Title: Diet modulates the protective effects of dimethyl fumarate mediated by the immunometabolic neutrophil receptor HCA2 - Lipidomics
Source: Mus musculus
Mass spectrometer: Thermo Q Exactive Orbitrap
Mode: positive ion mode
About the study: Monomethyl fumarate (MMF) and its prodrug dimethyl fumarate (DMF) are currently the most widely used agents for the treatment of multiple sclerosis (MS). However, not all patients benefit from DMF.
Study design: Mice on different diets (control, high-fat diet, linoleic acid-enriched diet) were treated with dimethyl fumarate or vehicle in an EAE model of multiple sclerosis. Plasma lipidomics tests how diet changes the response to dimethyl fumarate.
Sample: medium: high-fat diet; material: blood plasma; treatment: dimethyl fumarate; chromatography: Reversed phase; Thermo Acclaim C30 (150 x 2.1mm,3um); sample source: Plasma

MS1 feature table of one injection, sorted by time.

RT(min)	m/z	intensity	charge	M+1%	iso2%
14.80	1784.313	7.3e5	1	112	-
14.80	1247.487	6.5e5	2	197	-
14.80	1621.281	6.4e5	-	-	-
14.80	1685.324	6.0e5	-	-	-
14.80	869.657	5.8e5	2	135	-
14.80	904.153	5.2e5	-	-	-
14.80	897.634	4.5e5	-	-	-
14.80	1281.481	4.4e5	2	148	-
14.80	718.609	4.1e5	-	-	-
14.80	1285.996	3.9e5	-	-	-
14.85	876.682	9.9e6	1	55	16
14.85	813.603	6.4e6	1	53	15
14.85	962.717	2.7e6	1	69	-
14.85	1589.113	2.3e6	1	72	-
14.85	1577.621	2.2e6	2	211	-
14.85	1589.613	2.1e6	-	-	-
14.85	2298.596	2.0e6	-	-	-
14.85	1182.775	1.8e6	2	71	-
14.85	1466.906	1.5e6	1	70	59
14.85	776.590	1.5e6	1	65	-
14.85	1984.453	1.3e6	-	-	-
14.85	1995.447	1.3e6	1	139	-
14.85	835.581	1.1e6	-	-	-
14.85	872.730	9.0e5	1	58	-
14.85	1711.337	7.1e5	-	-	-
14.85	895.624	5.0e5	-	-	-
14.85	785.588	4.8e5	-	-	-
14.85	804.551	3.0e5	-	-	-
14.90	744.625	2.8e6	1	42	-
14.90	732.588	2.7e6	1	50	-
14.90	591.570	1.2e6	-	-	-
14.90	898.666	1.1e6	1	67	-
14.90	970.724	4.1e5	-	-	-
14.96	808.621	1.8e6	-	-	-
14.96	775.935	9.3e5	2	83	-
14.96	1528.880	8.7e5	1	146	-
14.96	431.387	7.5e5	-	-	-
14.96	667.602	6.5e5	-	-	-
14.96	890.661	5.9e5	-	-	-
14.96	669.540	4.8e5	-	-	-
